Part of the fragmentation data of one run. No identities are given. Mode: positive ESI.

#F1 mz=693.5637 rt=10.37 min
mz,intensity
87.0452,169
99.0817,144
233.1790,178
287.1806,88
345.7294,85
350.2246,83
385.2299,153
411.9411,85
413.2764,83
481.3257,97
597.3722,90
600.9202,90
690.4678,196
691.1175,97
691.4578,999
691.6003,171
691.7963,106
693.5664,974

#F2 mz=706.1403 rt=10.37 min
mz,intensity
81.0319,99
99.0812,89
283.2572,92
337.1008,144
338.1065,80
365.1365,865
366.1409,176
389.2385,79
579.9788,106
686.8035,393
687.1414,213
687.4738,142
699.4855,73
703.7891,101
704.1615,96
704.4798,289
704.5945,80
706.1494,999

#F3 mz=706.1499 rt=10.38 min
mz,intensity
87.0424,74
117.0913,84
175.1322,78
215.1444,89
283.2574,120
350.2030,72
365.1366,673
366.1393,151
417.2407,76
686.7983,110
687.1351,139
687.4713,157
687.8112,97
703.8229,117
704.1688,150
704.4899,193
704.6318,109
706.1486,999

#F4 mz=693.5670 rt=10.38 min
mz,intensity
81.0303,125
87.0450,106
99.0782,111
117.0896,95
247.8223,102
287.1832,83
311.2962,106
316.2096,141
330.2173,85
385.2377,298
429.2820,127
475.2514,99
690.4548,143
690.9654,125
691.1195,85
691.4585,595
691.5892,171
693.5650,999

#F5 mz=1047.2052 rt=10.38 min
mz,intensity
99.0799,62
187.1302,56
717.7646,54
874.1136,59
961.1984,65
995.3345,62
1018.1686,59
1018.7117,122
1019.2282,69
1024.2173,109
1043.7178,57
1044.1787,77
1044.2345,151
1044.2750,119
1044.6891,149
1044.7435,106
1045.2378,266
1047.2128,999

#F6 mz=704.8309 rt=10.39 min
mz,intensity
81.0285,120
87.0449,162
157.1223,164
186.1196,114
283.2610,114
337.1136,151
359.2256,112
365.1365,999
387.2354,140
389.2549,156
395.2513,101
661.4611,118
686.8043,208
687.1843,160
701.4703,120
701.5575,129
702.4954,199
704.8315,278

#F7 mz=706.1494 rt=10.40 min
mz,intensity
81.0301,58
87.0448,42
157.1202,41
175.1334,60
267.1777,45
273.1929,67
337.1024,51
365.1356,553
366.1376,86
467.3087,56
503.3246,45
686.8062,103
687.1343,74
687.4709,63
703.8140,147
704.1611,70
704.4742,124
706.1503,999

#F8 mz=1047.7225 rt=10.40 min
mz,intensity
87.0431,109
115.0778,40
271.1483,40
429.2862,62
686.7982,58
687.1393,43
907.5884,46
1018.6951,209
1019.2135,83
1020.2103,67
1024.7139,66
1042.8734,59
1044.2307,115
1044.7356,269
1045.2330,110
1045.4111,45
1045.7596,114
1047.7197,999

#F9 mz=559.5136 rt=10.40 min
mz,intensity
86.9901,16
87.0443,18
134.0855,17
185.1348,14
188.9217,16
223.0673,15
250.1891,14
281.2936,16
283.1199,18
284.0284,14
287.0535,19
293.8221,16
311.1719,15
339.2852,15
471.9754,17
556.3649,26
557.4430,32
559.5195,999

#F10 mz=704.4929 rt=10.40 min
mz,intensity
81.0316,193
87.0448,202
117.0910,253
175.1351,132
186.1240,177
229.1443,146
233.1718,139
244.1662,216
283.2625,160
305.8738,167
351.2247,156
365.1363,999
366.1383,272
380.2352,174
664.0632,156
686.8033,137
699.4898,137
704.4839,646

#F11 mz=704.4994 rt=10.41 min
mz,intensity
87.0433,212
99.0799,140
117.0904,208
118.0946,129
257.1620,210
273.1850,131
302.2057,118
365.1369,796
366.1406,226
383.9413,131
447.2926,172
505.3389,201
686.8168,199
687.1377,136
687.8381,118
701.4151,165
702.5074,210
704.4897,999

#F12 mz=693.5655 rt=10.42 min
mz,intensity
87.0445,92
108.0853,56
175.1352,62
273.1886,48
284.1966,40
354.2338,48
389.2565,49
552.3837,47
559.5244,110
574.8931,40
632.4822,40
689.4693,43
690.4414,121
691.0414,41
691.4608,278
691.5279,51
691.5790,86
693.5674,999

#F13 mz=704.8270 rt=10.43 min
mz,intensity
81.0324,208
87.0421,358
88.0474,156
99.0802,270
115.0720,158
228.8152,215
233.1731,218
267.1750,153
283.2622,153
291.2204,161
365.1362,999
366.1417,187
409.2677,187
621.4210,158
654.7282,150
701.9982,161
702.5183,407
704.8238,700

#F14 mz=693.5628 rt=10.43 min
mz,intensity
99.0804,95
117.0930,134
166.1277,78
175.1316,80
237.8116,80
331.2160,73
353.2627,88
361.2027,75
429.2803,112
486.3271,112
559.5151,523
591.3742,80
645.4425,69
690.4456,159
691.4634,700
691.5884,174
692.0045,108
693.5675,999

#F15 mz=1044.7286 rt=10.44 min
mz,intensity
87.0445,228
117.0896,131
157.1237,102
175.1387,79
203.1277,97
447.2897,89
853.5844,97
854.5865,69
885.6848,74
961.1539,67
1024.1962,246
1024.6912,131
1025.1864,87
1041.2306,67
1041.7385,129
1042.2534,194
1042.7384,82
1044.7300,999

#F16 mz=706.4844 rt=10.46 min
mz,intensity
81.0316,59
87.0447,53
117.0902,31
157.1215,32
186.1221,34
215.1463,41
244.1690,49
247.8311,36
365.1334,203
559.5220,35
679.4629,35
686.8042,33
699.8276,34
703.8206,37
704.1544,81
704.4964,125
704.8320,114
706.4875,999

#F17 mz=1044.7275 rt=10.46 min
mz,intensity
87.0445,734
117.0915,305
200.1225,185
203.1348,116
255.1559,151
271.1521,100
563.3755,102
605.4200,107
621.4174,174
737.5132,116
939.6112,98
994.6747,131
1023.7026,285
1024.1925,202
1025.2091,202
1041.7489,354
1042.2360,127
1044.7281,999

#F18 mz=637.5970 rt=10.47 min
mz,intensity
101.0707,999
102.0752,71
281.2960,51
282.2802,101
283.2610,85
283.2785,95
299.1645,53
311.2973,50
337.1289,50
338.0986,70
351.2239,148
352.2495,64
537.5326,119
537.5914,58
538.5391,83
634.5551,204
635.3871,69
635.5092,280

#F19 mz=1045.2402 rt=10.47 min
mz,intensity
81.0299,150
87.0428,437
117.0901,210
203.1278,238
233.1716,146
261.1828,148
563.3873,150
621.4229,134
679.4709,119
737.5019,132
911.6410,134
969.6598,113
1023.7078,309
1024.7108,112
1025.2052,154
1042.2207,134
1042.7699,201
1045.2336,999

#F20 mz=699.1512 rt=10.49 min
mz,intensity
87.0447,653
117.0899,999
175.1324,506
228.8194,401
258.1636,603
273.1844,413
380.2451,674
389.2575,493
409.2695,523
447.2910,417
496.3338,489
505.3371,476
554.3771,683
559.5204,540
679.4528,409
696.1258,632
696.4694,755
696.8121,595

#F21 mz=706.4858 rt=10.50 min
mz,intensity
87.0431,53
99.0801,26
117.0901,46
175.1326,21
267.1768,27
302.2066,25
325.2222,25
365.1357,65
366.1357,19
438.2829,19
505.3311,20
679.4578,21
699.4939,19
703.8221,32
704.1506,44
704.4899,77
704.8348,83
706.4861,999

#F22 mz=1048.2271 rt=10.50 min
mz,intensity
81.0310,20
87.0442,78
175.1349,21
233.1731,24
621.4290,18
853.5889,53
911.6251,21
1024.2043,43
1024.7036,33
1044.2335,84
1044.7279,87
1045.2437,138
1045.7532,137
1046.2501,53
1046.4257,22
1046.5798,30
1046.7031,404
1048.2292,999

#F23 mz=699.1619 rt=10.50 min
mz,intensity
87.0446,999
117.0908,727
157.1240,397
175.1323,333
200.1227,247
215.1425,333
233.1752,413
244.1702,259
247.8275,346
273.1861,496
409.2677,349
438.2888,468
447.2911,532
448.2959,291
496.3308,336
496.8328,352
505.3306,618
696.4778,541

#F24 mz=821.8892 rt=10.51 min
mz,intensity
87.0448,193
99.0818,228
175.1337,161
203.1271,363
309.8925,152
399.2495,188
417.9481,166
559.5148,237
705.4853,327
749.5217,175
750.0386,233
785.5198,220
818.5728,228
819.5964,309
819.7163,184
819.8936,466
820.2536,233
821.8927,999

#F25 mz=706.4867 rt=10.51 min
mz,intensity
81.0318,29
87.0434,36
99.0794,22
117.0901,74
233.1759,36
273.1881,24
286.8588,23
305.8691,29
325.2189,39
365.1382,92
409.2685,29
447.2911,33
496.3322,24
679.4576,29
704.1494,39
704.4943,83
704.8286,90
706.4858,999

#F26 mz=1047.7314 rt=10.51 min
mz,intensity
87.0437,66
99.0812,19
313.1987,18
563.3705,27
621.4179,28
679.4607,21
737.5007,49
738.5134,20
795.5480,23
853.6085,24
1023.7005,31
1024.2117,19
1024.7238,28
1044.2241,68
1044.7251,104
1045.2471,150
1045.7474,172
1047.7236,999

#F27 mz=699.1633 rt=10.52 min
mz,intensity
81.0306,405
87.0458,368
117.0918,737
175.1343,999
186.1267,368
233.1787,471
244.1700,401
247.8313,419
267.1809,426
302.2107,500
362.2598,339
409.2720,426
438.2929,405
447.2947,521
505.3420,372
621.4136,671
679.4539,368
696.4865,412

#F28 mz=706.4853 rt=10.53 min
mz,intensity
81.0319,23
87.0434,31
117.0892,37
175.1322,19
186.1259,24
233.1743,18
244.1629,21
247.8343,20
305.8759,23
365.1357,58
447.2885,19
467.3139,27
496.8302,22
679.4595,27
704.1467,19
704.4966,73
704.8311,85
706.4848,999

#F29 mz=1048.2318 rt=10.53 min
mz,intensity
87.0446,18
99.0787,16
117.0913,21
389.2524,23
621.4152,20
679.4598,24
737.5049,15
795.5466,20
911.6375,19
1023.7008,22
1024.1976,32
1044.2183,60
1044.7285,50
1045.2455,112
1045.7561,118
1046.2469,77
1046.7045,308
1048.2285,999

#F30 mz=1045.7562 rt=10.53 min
mz,intensity
87.0447,447
117.0920,178
175.1297,134
203.1285,172
233.1767,135
447.2927,259
505.3293,173
621.4241,298
679.4683,242
737.5038,217
795.5500,178
796.5473,140
853.5793,230
969.6754,157
1023.7157,170
1024.2029,225
1044.2207,278
1045.7515,999

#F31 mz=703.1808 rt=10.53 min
mz,intensity
81.0304,513
87.0433,527
99.0817,498
117.0916,999
175.1322,532
186.1229,400
233.1736,751
247.8306,465
331.2093,513
365.1315,496
389.2468,513
447.2973,563
467.3088,606
505.3365,515
563.3732,641
679.4617,813
680.4656,396
699.4839,472

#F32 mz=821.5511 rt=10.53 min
mz,intensity
87.0442,269
173.0860,100
175.1285,90
325.1635,92
475.2885,148
493.3985,103
647.9338,97
665.4330,105
763.5659,177
778.1706,95
802.3942,92
803.2271,121
818.2275,145
818.5320,97
818.9185,211
819.6171,182
819.8990,258
821.5593,999

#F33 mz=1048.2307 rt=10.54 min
mz,intensity
87.0446,11
157.1030,12
621.4238,19
737.5002,11
795.5516,22
853.5864,14
970.6589,11
1023.6907,14
1024.1926,20
1044.2334,37
1044.7296,56
1045.1786,18
1045.2504,144
1045.7501,135
1046.1487,12
1046.2555,142
1046.7070,195
1048.2273,999

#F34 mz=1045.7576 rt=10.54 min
mz,intensity
87.0443,578
99.0786,348
117.0941,301
200.1214,252
447.2927,264
505.3297,259
563.3745,374
621.4147,330
679.4660,270
680.4690,281
737.5026,476
795.5364,359
853.5819,310
911.6145,312
969.6616,290
1023.7111,350
1044.2246,483
1045.7501,999

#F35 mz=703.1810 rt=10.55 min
mz,intensity
87.0437,508
117.0920,999
175.1317,814
233.1766,395
247.8281,474
273.1883,493
305.8726,863
363.9185,438
380.2474,431
409.2655,803
505.3358,472
525.3448,461
563.3778,678
621.4191,534
679.4595,629
698.8311,408
699.1578,457
699.4727,466

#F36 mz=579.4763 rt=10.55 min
mz,intensity
87.0420,98
117.0927,101
229.1677,80
257.0496,83
268.9472,92
295.2021,426
296.2881,89
315.1854,80
337.1069,132
457.2903,80
537.4231,80
576.3762,104
576.4146,178
576.4820,110
577.3484,169
577.4186,101
577.4832,147
579.4772,999

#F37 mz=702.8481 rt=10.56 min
mz,intensity
87.0449,480
99.0804,583
117.0905,999
175.1326,786
186.1266,527
215.1439,558
233.1750,529
247.8302,541
305.8728,519
325.2218,562
380.2455,577
409.2700,682
438.2937,493
447.2930,520
467.3093,611
563.3804,562
679.4567,520
699.4888,545

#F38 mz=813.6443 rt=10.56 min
mz,intensity
81.0325,90
87.0447,198
99.0792,100
117.0915,84
157.1222,98
183.0628,67
215.1415,87
284.2703,80
337.1027,84
685.4724,83
702.3604,73
706.4669,80
745.5612,84
809.6939,73
811.5833,73
811.6392,90
812.0568,209
813.6403,999

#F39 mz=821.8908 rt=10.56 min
mz,intensity
81.0308,166
87.0440,487
200.1306,140
203.1327,184
233.1742,147
253.1366,184
315.1943,162
363.2608,199
470.2512,144
679.4652,144
706.4901,184
802.8846,166
818.2549,376
818.5660,346
819.6531,232
819.8882,836
820.2381,586
821.8854,999

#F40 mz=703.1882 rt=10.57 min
mz,intensity
99.0806,638
117.0919,999
175.1342,565
215.1465,591
267.1771,779
305.8693,859
325.2198,763
363.9160,503
364.2498,528
365.1371,643
447.2960,632
496.3318,585
505.3355,526
525.3520,666
563.3765,523
621.4171,705
679.4561,590
699.4802,710

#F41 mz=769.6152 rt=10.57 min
mz,intensity
122.0568,48
177.1320,61
316.1590,57
365.1403,136
366.2861,60
425.2148,52
482.3141,56
601.4180,82
688.1508,48
706.4915,82
738.5228,55
744.4902,57
766.5095,49
766.5557,52
767.5342,55
767.7854,57
767.8519,96
769.6138,999

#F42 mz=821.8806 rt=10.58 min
mz,intensity
87.0427,288
203.1260,108
268.9714,106
285.1777,106
316.2140,113
380.2605,113
429.2863,135
481.3026,115
510.3290,108
706.1530,150
706.5074,179
706.8265,224
770.3923,117
818.2416,150
818.5731,155
819.9103,485
820.2368,543
821.8882,999

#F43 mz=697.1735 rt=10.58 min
mz,intensity
81.0300,484
99.0820,446
117.0913,831
157.1207,371
186.1259,474
244.1670,494
247.8301,786
267.1766,484
287.1875,443
351.2338,398
380.2455,415
409.2671,999
409.7667,467
467.3116,542
496.3298,488
525.3596,364
563.3795,391
693.4531,357

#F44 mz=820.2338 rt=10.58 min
mz,intensity
87.0426,990
99.0804,551
101.0703,569
200.1246,495
203.1319,598
276.8989,392
540.3583,411
631.4017,485
706.1546,700
706.8248,401
733.9923,411
815.2660,448
816.0565,588
816.5774,551
817.0646,905
817.5436,681
818.5826,999
820.2248,850

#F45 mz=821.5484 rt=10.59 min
mz,intensity
87.0444,107
117.0916,90
132.9940,82
203.1302,70
233.1723,80
258.1590,89
266.8440,94
283.2816,75
316.2065,112
337.1054,110
706.4898,107
818.5903,209
818.9020,100
819.2194,84
819.7298,112
819.8428,72
819.8965,286
821.5520,999

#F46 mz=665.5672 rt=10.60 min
mz,intensity
87.0442,141
117.0946,62
130.0793,58
226.9573,68
283.2614,58
309.2783,62
311.2928,104
312.2944,68
359.2080,53
365.1403,54
439.1945,60
646.9189,58
662.4537,75
663.4333,177
663.4693,184
663.5364,100
663.6836,50
665.5671,999

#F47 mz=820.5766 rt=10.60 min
mz,intensity
81.0335,410
87.0294,251
87.0446,999
203.1277,288
295.8644,245
324.3416,270
389.2551,361
454.2163,251
678.4131,294
706.1617,312
706.2647,239
707.9853,306
710.7023,288
800.5568,331
816.5792,539
817.0521,306
818.5764,429
818.8720,337

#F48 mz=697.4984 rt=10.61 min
mz,intensity
81.0295,694
87.0424,498
99.0803,598
117.0897,999
175.1321,662
247.8331,413
267.1754,822
305.8691,473
325.2211,738
389.2457,493
409.2634,594
438.2897,554
447.2938,614
467.8099,518
505.3346,558
563.3720,722
621.4202,413
679.4532,530

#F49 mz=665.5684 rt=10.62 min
mz,intensity
101.0693,45
133.9684,29
258.1639,40
283.2600,32
311.2987,34
327.0882,37
337.1037,56
338.1099,61
351.1266,31
353.2050,35
365.1300,48
495.2642,55
551.3333,50
662.4506,65
663.4627,193
663.5374,85
663.6176,36
665.5673,999

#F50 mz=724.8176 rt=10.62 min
mz,intensity
99.0784,105
203.1251,67
365.1364,66
409.2627,70
487.8317,66
621.4139,90
663.4445,79
685.4372,999
686.4379,389
703.4542,69
706.1405,349
706.4886,333
706.8196,232
721.4968,90
722.4126,82
722.5032,194
723.1730,139
724.8229,964

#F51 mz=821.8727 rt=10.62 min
mz,intensity
200.1281,159
226.9517,176
233.1729,142
261.1734,142
283.1890,156
316.2043,176
347.7309,159
470.1040,287
697.2745,170
717.4877,170
767.5124,145
802.9083,187
806.5497,221
817.6169,152
818.5670,252
819.2218,170
819.8963,436
820.2415,999

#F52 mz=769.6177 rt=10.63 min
mz,intensity
101.0710,67
102.1292,29
283.2621,73
365.1369,79
380.2204,29
452.5423,35
707.1626,37
727.9576,33
746.5341,32
753.5370,37
765.4863,66
765.5245,56
766.1664,33
766.5624,71
766.6662,31
767.6431,57
767.8804,56
769.6159,999

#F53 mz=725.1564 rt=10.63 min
mz,intensity
87.0460,115
175.1327,102
383.1442,74
387.2360,94
664.4589,78
685.4374,970
686.4411,266
687.4491,131
706.1502,252
706.4857,484
706.8189,228
707.1516,174
718.5062,125
721.5152,103
721.9796,78
723.5020,132
723.6043,85
725.1558,999

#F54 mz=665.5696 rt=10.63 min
mz,intensity
87.0441,73
200.1314,66
247.8314,63
283.2643,115
311.2941,209
337.1031,92
365.1516,63
379.2616,68
380.2617,71
552.3336,55
603.9985,57
607.3984,100
662.4752,60
662.5436,55
663.4418,215
663.5084,106
663.6926,57
665.5754,999

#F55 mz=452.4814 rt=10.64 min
mz,intensity
80.9460,50
139.0273,52
150.9782,65
187.0215,50
232.0728,56
247.1277,52
256.2536,45
257.2663,70
288.1613,59
325.9092,59
338.0755,47
363.2384,52
383.2797,81
406.1249,50
413.2587,54
417.2124,54
450.2600,70
452.4876,999

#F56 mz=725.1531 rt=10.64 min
mz,intensity
81.0294,121
87.0439,209
117.0942,71
439.2035,88
495.2653,83
685.4363,790
686.4341,284
687.4335,89
706.1467,162
706.4812,354
721.6409,74
722.4705,73
722.5135,128
722.7386,70
723.1727,232
723.4987,147
723.6151,90
725.1541,999

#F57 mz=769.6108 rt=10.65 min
mz,intensity
101.0697,51
165.0930,36
200.0143,30
224.1787,32
335.1543,40
365.1348,142
425.2110,42
625.7458,31
736.6488,36
745.4808,32
765.5135,35
766.2438,47
766.5089,80
767.4285,31
767.5258,32
767.5637,33
767.6135,42
769.6155,999

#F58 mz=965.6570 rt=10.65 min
mz,intensity
87.0479,81
157.1222,102
528.0969,81
614.4146,98
686.0876,91
806.2189,83
865.4276,83
921.6138,148
943.1346,88
943.1846,134
957.8080,95
961.1734,136
961.6642,229
961.7274,100
962.6570,191
963.1862,176
963.6846,360
965.6633,999

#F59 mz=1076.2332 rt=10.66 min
mz,intensity
87.0449,139
117.0962,32
200.1250,45
503.3225,34
843.1532,31
1047.1962,31
1047.7288,41
1048.2352,97
1048.6921,37
1048.7386,41
1052.6895,37
1053.2101,35
1054.2448,36
1055.7039,34
1073.2605,112
1073.7457,144
1074.2605,160
1076.2294,999

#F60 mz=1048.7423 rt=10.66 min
mz,intensity
117.0915,23
389.2534,32
447.2899,32
563.3774,34
621.4142,39
737.5161,36
738.5093,24
795.5391,39
796.5509,28
853.5812,42
854.5883,22
911.6049,27
1045.2434,105
1045.7639,116
1046.2523,129
1046.7078,83
1047.2302,84
1048.7334,999

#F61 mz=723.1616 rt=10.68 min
mz,intensity
87.0447,553
200.1223,269
283.2607,571
297.2049,133
371.2451,177
448.3036,135
467.3132,129
533.3359,131
663.4311,140
685.4346,999
686.4408,216
719.9911,173
720.5667,160
720.6143,205
720.8016,140
721.5040,411
721.6371,149
723.1689,267

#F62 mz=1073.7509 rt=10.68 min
mz,intensity
87.0445,573
175.1136,114
313.2013,134
337.0988,107
417.2491,114
458.8230,97
475.2917,121
679.5141,97
713.8182,137
858.0642,107
967.6693,101
992.3025,94
1052.7200,215
1053.2245,161
1053.7290,161
1068.8877,101
1070.7493,158
1073.7588,999

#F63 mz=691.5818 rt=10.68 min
mz,intensity
81.0321,91
87.0462,173
108.0874,99
117.0890,85
137.1040,199
175.1334,111
201.8114,89
204.1695,93
206.1361,151
215.1429,79
219.1647,81
343.2343,87
447.2935,139
546.3921,79
643.4385,89
688.6290,87
689.4465,500
691.5886,999

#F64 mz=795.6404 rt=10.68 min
mz,intensity
137.1404,53
252.2281,38
305.8645,60
309.2798,44
311.2873,43
513.3569,44
588.8915,40
735.5355,42
748.4829,76
750.8013,41
791.6894,44
791.7823,41
792.0341,47
792.7078,44
792.7552,40
793.2117,61
793.4930,498
795.6319,999

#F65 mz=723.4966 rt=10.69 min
mz,intensity
87.0434,329
101.0725,135
101.0953,148
117.0927,229
283.2679,194
284.2626,170
389.2583,201
438.2884,194
495.2649,153
641.4299,140
679.4848,131
685.4348,999
686.4482,170
719.9944,183
720.4861,161
721.4953,445
721.6259,150
723.5012,652

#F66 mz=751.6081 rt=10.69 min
mz,intensity
87.0437,117
157.1041,86
281.8441,104
307.9670,90
354.9066,102
390.2461,92
706.1561,137
706.4928,131
706.8179,199
725.8102,151
726.4849,125
747.5948,82
748.1707,135
748.5051,217
749.5032,413
749.5651,158
749.8350,209
751.6076,999

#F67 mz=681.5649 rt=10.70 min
mz,intensity
273.1901,38
327.0847,35
337.1050,363
338.1111,48
365.1353,999
366.1400,220
607.3940,96
663.4594,42
664.4628,38
678.3591,37
678.4119,196
679.4084,37
679.4669,48
679.5417,43
681.5674,433

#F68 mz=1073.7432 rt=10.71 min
mz,intensity
87.0461,373
99.0798,192
117.0931,188
145.0876,286
515.3199,138
547.3604,130
589.8834,119
658.9725,123
706.8351,130
921.2263,134
964.4976,130
1052.7181,138
1053.2397,163
1054.7380,138
1069.6915,185
1070.7747,159
1071.2561,232
1073.7499,999

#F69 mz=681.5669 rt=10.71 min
mz,intensity
262.2487,42
337.1059,672
338.1076,173
365.1357,999
366.1407,319
383.1543,42
551.3243,69
607.4047,52
612.4440,51
616.9467,42
663.4591,99
664.4662,89
678.4094,142
678.5658,51
679.4301,60
679.4664,85
679.5402,75
681.5628,783

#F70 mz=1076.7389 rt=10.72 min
mz,intensity
87.0432,36
88.0475,40
99.0790,33
186.1243,33
203.1325,51
737.4979,27
990.6884,26
1047.7255,29
1048.2406,53
1052.7123,33
1054.2123,31
1073.2511,216
1073.7472,288
1074.2567,320
1074.7764,144
1074.9264,27
1075.2114,64
1076.7350,999

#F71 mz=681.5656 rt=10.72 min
mz,intensity
337.1065,683
338.1050,150
365.1363,999
365.7468,37
366.1430,251
367.1403,74
417.3968,43
439.2048,71
607.3874,44
615.7980,36
632.4063,49
663.4578,202
664.4554,39
678.3207,36
678.4329,120
679.3599,39
679.4556,102
681.5632,742

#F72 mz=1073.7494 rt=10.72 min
mz,intensity
81.0321,304
87.0445,872
99.0830,353
145.0840,320
203.1275,337
471.3177,215
719.4894,232
1023.6793,243
1038.2629,210
1048.7148,215
1052.7104,635
1053.2190,839
1053.7217,293
1054.2030,293
1070.7853,232
1071.2698,502
1071.6866,221
1073.7518,999

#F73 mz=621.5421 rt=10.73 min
mz,intensity
87.0431,54
90.9741,79
168.0784,53
284.9193,60
310.3081,51
326.3349,53
331.2248,47
540.6877,68
573.3613,179
577.9493,51
618.5122,89
618.5974,91
619.2667,79
619.3661,985
619.4422,459
619.4914,133
619.6784,63
621.5422,999

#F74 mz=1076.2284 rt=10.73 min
mz,intensity
87.0427,44
88.0464,35
186.1276,19
341.1911,24
706.4863,20
726.1693,20
1030.1846,26
1047.7244,36
1052.7430,30
1053.2208,31
1053.7430,34
1054.2180,22
1072.2781,29
1073.0526,24
1073.2487,302
1073.7477,308
1074.2517,202
1076.2256,999

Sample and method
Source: Homo sapiens
MS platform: maXis
This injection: material: feces
Title: Danone fermentation study
Keywords: fecal, fermentation, fermented foods
